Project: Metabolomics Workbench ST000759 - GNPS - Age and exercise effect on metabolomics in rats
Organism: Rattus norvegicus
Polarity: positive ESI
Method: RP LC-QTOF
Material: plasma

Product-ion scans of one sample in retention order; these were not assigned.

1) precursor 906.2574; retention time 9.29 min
| m/z | rel. int. |
|---|---|
| 147.066 | 1 |
| 207.032 | 1 |
| 221.085 | 4 |
| 266.999 | 1 |
| 281.051 | 5 |
| 295.104 | 1 |
| 341.017 | 6 |
| 355.070 | 14 |
| 400.985 | 1 |
| 415.035 | 1 |
| 429.088 | 21 |
| 503.106 | 2 |
| 577.125 | 1 |
| 651.144 | 1 |
| 889.228 | 2 |
| 906.257 | 100 |

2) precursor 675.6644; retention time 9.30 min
| m/z | rel. int. |
|---|---|
| 360.352 | 15 |
| 640.628 | 100 |
| 675.662 | 12 |

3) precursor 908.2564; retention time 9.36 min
| m/z | rel. int. |
|---|---|
| 207.032 | 1 |
| 221.084 | 4 |
| 281.051 | 4 |
| 282.051 | 1 |
| 283.048 | 2 |
| 295.103 | 1 |
| 341.018 | 4 |
| 342.019 | 2 |
| 343.016 | 2 |
| 355.070 | 9 |
| 356.070 | 5 |
| 357.068 | 6 |
| 429.088 | 11 |
| 430.089 | 7 |
| 431.086 | 10 |
| 505.106 | 1 |
| 891.230 | 2 |
| 908.254 | 100 |

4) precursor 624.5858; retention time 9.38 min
| m/z | rel. int. |
|---|---|
| 323.294 | 100 |
| 325.309 | 75 |
| 339.295 | 5 |
| 340.358 | 6 |
| 352.315 | 3 |
| 607.498 | 4 |
| 607.605 | 7 |
| 607.618 | 5 |

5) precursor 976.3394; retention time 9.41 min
| m/z | rel. int. |
|---|---|
| 88.083 | 2 |
| 88.113 | 20 |
| 713.571 | 1 |
| 717.569 | 1 |
| 836.651 | 1 |
| 891.541 | 1 |
| 891.600 | 2 |
| 894.717 | 2 |
| 911.496 | 2 |
| 916.691 | 2 |
| 945.707 | 2 |
| 945.737 | 4 |
| 976.338 | 100 |

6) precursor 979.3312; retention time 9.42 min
| m/z | rel. int. |
|---|---|
| 88.113 | 42 |
| 89.116 | 5 |
| 781.567 | 8 |
| 800.564 | 6 |
| 809.667 | 6 |
| 836.684 | 16 |
| 837.678 | 8 |
| 859.514 | 8 |
| 881.719 | 8 |
| 882.505 | 6 |
| 894.656 | 19 |
| 894.727 | 13 |
| 897.719 | 6 |
| 919.514 | 19 |
| 919.551 | 4 |
| 925.776 | 28 |
| 961.797 | 9 |
| 979.325 | 100 |

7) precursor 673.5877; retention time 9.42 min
| m/z | rel. int. |
|---|---|
| 135.115 | 3 |
| 147.118 | 3 |
| 161.136 | 4 |
| 259.243 | 3 |
| 287.281 | 4 |
| 305.247 | 12 |
| 367.338 | 18 |
| 369.351 | 100 |
| 673.591 | 83 |

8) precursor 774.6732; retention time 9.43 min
| m/z | rel. int. |
|---|---|
| 88.113 | 11 |
| 184.072 | 5 |
| 264.266 | 1 |
| 385.274 | 1 |
| 492.476 | 1 |
| 501.396 | 2 |
| 503.393 | 1 |
| 518.476 | 1 |
| 518.494 | 1 |
| 546.521 | 1 |
| 551.504 | 3 |
| 561.489 | 1 |
| 686.548 | 1 |
| 689.576 | 2 |
| 739.645 | 2 |
| 756.557 | 2 |
| 756.595 | 1 |
| 774.669 | 100 |

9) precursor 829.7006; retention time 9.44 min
| m/z | rel. int. |
|---|---|
| 59.062 | 2 |
| 184.073 | 10 |
| 351.143 | 1 |
| 551.485 | 1 |
| 623.494 | 2 |
| 646.488 | 1 |
| 685.564 | 1 |
| 744.611 | 10 |
| 769.480 | 1 |
| 769.574 | 1 |
| 770.478 | 1 |
| 770.549 | 1 |
| 793.561 | 1 |
| 793.596 | 1 |
| 811.787 | 1 |
| 812.655 | 2 |
| 812.717 | 1 |
| 829.703 | 100 |

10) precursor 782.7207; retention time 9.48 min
| m/z | rel. int. |
|---|---|
| 88.077 | 3 |
| 88.113 | 32 |
| 184.073 | 62 |
| 523.473 | 8 |
| 551.506 | 27 |
| 599.500 | 9 |
| 723.497 | 13 |
| 747.628 | 4 |
| 780.119 | 4 |
| 782.721 | 100 |

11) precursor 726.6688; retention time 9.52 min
| m/z | rel. int. |
|---|---|
| 88.113 | 6 |
| 183.171 | 1 |
| 211.201 | 1 |
| 439.372 | 4 |
| 453.392 | 11 |
| 467.409 | 18 |
| 481.423 | 20 |
| 495.437 | 4 |
| 509.454 | 22 |
| 523.466 | 2 |
| 537.484 | 9 |
| 551.493 | 2 |
| 565.507 | 1 |
| 667.497 | 1 |
| 726.659 | 100 |

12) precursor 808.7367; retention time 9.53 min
| m/z | rel. int. |
|---|---|
| 88.113 | 21 |
| 184.071 | 7 |
| 495.443 | 2 |
| 505.319 | 1 |
| 521.463 | 1 |
| 523.470 | 5 |
| 535.328 | 2 |
| 535.437 | 2 |
| 549.481 | 6 |
| 551.501 | 6 |
| 577.518 | 31 |
| 603.536 | 1 |
| 605.540 | 1 |
| 625.512 | 6 |
| 749.509 | 5 |
| 791.649 | 2 |
| 791.679 | 2 |
| 808.727 | 100 |

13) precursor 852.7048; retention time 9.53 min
| m/z | rel. int. |
|---|---|
| 184.072 | 6 |
| 533.439 | 2 |
| 537.475 | 2 |
| 555.429 | 5 |
| 559.469 | 2 |
| 577.498 | 2 |
| 579.473 | 1 |
| 579.501 | 4 |
| 595.472 | 2 |
| 597.473 | 2 |
| 769.641 | 2 |
| 770.627 | 28 |
| 787.611 | 2 |
| 801.631 | 4 |
| 817.663 | 2 |
| 834.756 | 1 |
| 835.684 | 6 |
| 852.695 | 100 |

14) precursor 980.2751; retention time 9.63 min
| m/z | rel. int. |
|---|---|
| 147.067 | 2 |
| 207.033 | 3 |
| 221.084 | 8 |
| 266.999 | 1 |
| 281.051 | 16 |
| 295.103 | 3 |
| 326.965 | 1 |
| 341.018 | 9 |
| 355.070 | 17 |
| 369.122 | 2 |
| 400.984 | 1 |
| 415.036 | 5 |
| 429.088 | 25 |
| 503.107 | 21 |
| 725.163 | 1 |
| 963.250 | 4 |
| 977.139 | 1 |
| 980.272 | 100 |

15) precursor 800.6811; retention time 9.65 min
| m/z | rel. int. |
|---|---|
| 161.131 | 2 |
| 184.075 | 4 |
| 392.294 | 1 |
| 393.290 | 1 |
| 501.394 | 6 |
| 520.501 | 2 |
| 522.453 | 1 |
| 526.478 | 1 |
| 527.400 | 8 |
| 527.450 | 1 |
| 577.519 | 13 |
| 599.486 | 1 |
| 600.505 | 4 |
| 782.561 | 1 |
| 782.637 | 1 |
| 782.656 | 1 |
| 800.669 | 100 |

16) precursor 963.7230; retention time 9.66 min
| m/z | rel. int. |
|---|---|
| 88.113 | 7 |
| 89.116 | 1 |
| 235.175 | 1 |
| 291.231 | 6 |
| 347.261 | 2 |
| 604.524 | 2 |
| 652.540 | 1 |
| 655.479 | 6 |
| 655.524 | 1 |
| 821.661 | 5 |
| 859.649 | 1 |
| 872.690 | 2 |
| 875.747 | 1 |
| 903.679 | 1 |
| 903.720 | 1 |
| 963.723 | 100 |

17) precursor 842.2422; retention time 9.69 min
| m/z | rel. int. |
|---|---|
| 281.051 | 16 |
| 341.017 | 18 |
| 355.065 | 32 |
| 356.071 | 14 |
| 371.101 | 24 |
| 445.115 | 15 |
| 496.444 | 30 |
| 521.458 | 11 |
| 543.429 | 17 |
| 545.455 | 100 |
| 547.471 | 47 |
| 571.464 | 17 |
| 573.488 | 15 |
| 597.483 | 44 |
| 599.504 | 53 |
| 602.527 | 15 |
| 825.691 | 54 |
| 842.240 | 63 |

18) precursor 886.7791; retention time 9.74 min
| m/z | rel. int. |
|---|---|
| 575.501 | 100 |
| 577.516 | 18 |
| 613.480 | 5 |
| 869.719 | 23 |

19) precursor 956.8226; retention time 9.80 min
| m/z | rel. int. |
|---|---|
| 88.114 | 6 |
| 575.487 | 4 |
| 798.648 | 4 |
| 798.667 | 7 |
| 871.654 | 4 |
| 871.709 | 16 |
| 871.888 | 4 |
| 873.722 | 8 |
| 874.696 | 100 |
| 898.651 | 4 |
| 898.679 | 4 |
| 898.707 | 5 |
| 898.730 | 5 |
| 921.763 | 8 |
| 939.776 | 4 |

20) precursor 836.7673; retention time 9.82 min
| m/z | rel. int. |
|---|---|
| 88.113 | 24 |
| 184.075 | 1 |
| 523.463 | 4 |
| 549.489 | 6 |
| 551.503 | 8 |
| 563.461 | 1 |
| 577.516 | 16 |
| 579.523 | 1 |
| 605.545 | 4 |
| 819.693 | 1 |
| 836.761 | 100 |

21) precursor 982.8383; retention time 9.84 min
| m/z | rel. int. |
|---|---|
| 88.113 | 6 |
| 824.676 | 4 |
| 897.692 | 13 |
| 897.730 | 5 |
| 899.710 | 8 |
| 900.668 | 4 |
| 900.713 | 100 |
| 924.691 | 4 |
| 924.716 | 6 |
| 965.705 | 4 |
| 965.738 | 6 |
| 982.837 | 80 |

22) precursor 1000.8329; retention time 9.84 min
| m/z | rel. int. |
|---|---|
| 100.113 | 4 |
| 184.075 | 1 |
| 324.207 | 1 |
| 495.399 | 1 |
| 542.344 | 1 |
| 573.479 | 1 |
| 600.501 | 1 |
| 635.482 | 1 |
| 638.482 | 1 |
| 899.695 | 2 |
| 915.673 | 9 |
| 918.683 | 2 |
| 983.683 | 2 |
| 1000.824 | 100 |

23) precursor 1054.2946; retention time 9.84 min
| m/z | rel. int. |
|---|---|
| 147.065 | 1 |
| 207.032 | 2 |
| 221.085 | 7 |
| 266.999 | 2 |
| 281.051 | 12 |
| 295.102 | 3 |
| 341.018 | 5 |
| 355.069 | 23 |
| 369.121 | 2 |
| 400.984 | 1 |
| 415.036 | 4 |
| 429.088 | 15 |
| 489.050 | 1 |
| 503.106 | 14 |
| 577.125 | 4 |
| 1037.263 | 6 |
| 1050.922 | 1 |
| 1054.290 | 100 |

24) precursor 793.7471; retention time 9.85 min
| m/z | rel. int. |
|---|---|
| 493.425 | 24 |
| 494.428 | 38 |
| 495.440 | 67 |
| 496.443 | 100 |
| 519.440 | 52 |
| 520.443 | 94 |
| 521.455 | 13 |
| 522.458 | 25 |
| 547.471 | 28 |
| 548.475 | 62 |
| 549.485 | 6 |
| 550.490 | 13 |
| 575.502 | 40 |
| 576.505 | 100 |
| 578.519 | 9 |
| 603.532 | 5 |
| 604.537 | 17 |
| 776.683 | 9 |

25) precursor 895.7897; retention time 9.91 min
| m/z | rel. int. |
|---|---|
| 573.488 | 29 |
| 574.491 | 67 |
| 575.502 | 11 |
| 576.505 | 18 |
| 595.473 | 14 |
| 596.475 | 30 |
| 597.486 | 33 |
| 598.490 | 83 |
| 599.500 | 36 |
| 600.505 | 70 |
| 601.518 | 14 |
| 602.520 | 26 |
| 622.490 | 10 |
| 623.503 | 10 |
| 624.505 | 21 |
| 650.518 | 10 |
| 860.719 | 11 |
| 878.729 | 100 |

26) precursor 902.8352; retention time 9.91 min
| m/z | rel. int. |
|---|---|
| 100.114 | 12 |
| 102.129 | 100 |
| 600.504 | 7 |
| 601.521 | 4 |
| 885.695 | 16 |

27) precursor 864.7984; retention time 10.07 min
| m/z | rel. int. |
|---|---|
| 88.115 | 36 |
| 549.491 | 2 |
| 551.505 | 4 |
| 577.518 | 15 |
| 584.474 | 1 |
| 605.548 | 3 |
| 847.738 | 2 |
| 864.794 | 100 |

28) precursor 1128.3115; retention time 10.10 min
| m/z | rel. int. |
|---|---|
| 147.066 | 1 |
| 207.033 | 2 |
| 221.085 | 6 |
| 266.999 | 1 |
| 281.052 | 7 |
| 295.103 | 3 |
| 341.018 | 4 |
| 355.070 | 17 |
| 369.121 | 2 |
| 415.036 | 2 |
| 429.088 | 19 |
| 489.054 | 1 |
| 503.106 | 7 |
| 577.123 | 2 |
| 651.141 | 1 |
| 1095.248 | 1 |
| 1111.287 | 6 |
| 1128.308 | 100 |

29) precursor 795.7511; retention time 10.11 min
| m/z | rel. int. |
|---|---|
| 493.424 | 8 |
| 494.427 | 14 |
| 495.439 | 45 |
| 496.443 | 70 |
| 521.455 | 53 |
| 522.459 | 100 |
| 523.471 | 20 |
| 524.475 | 37 |
| 549.486 | 21 |
| 550.490 | 53 |
| 551.503 | 7 |
| 552.505 | 18 |
| 577.517 | 20 |
| 578.522 | 60 |
| 605.552 | 4 |
| 606.551 | 10 |
| 778.696 | 4 |

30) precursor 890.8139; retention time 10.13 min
| m/z | rel. int. |
|---|---|
| 88.113 | 40 |
| 575.502 | 3 |
| 577.516 | 14 |
| 603.530 | 4 |
| 873.745 | 3 |
| 890.807 | 100 |
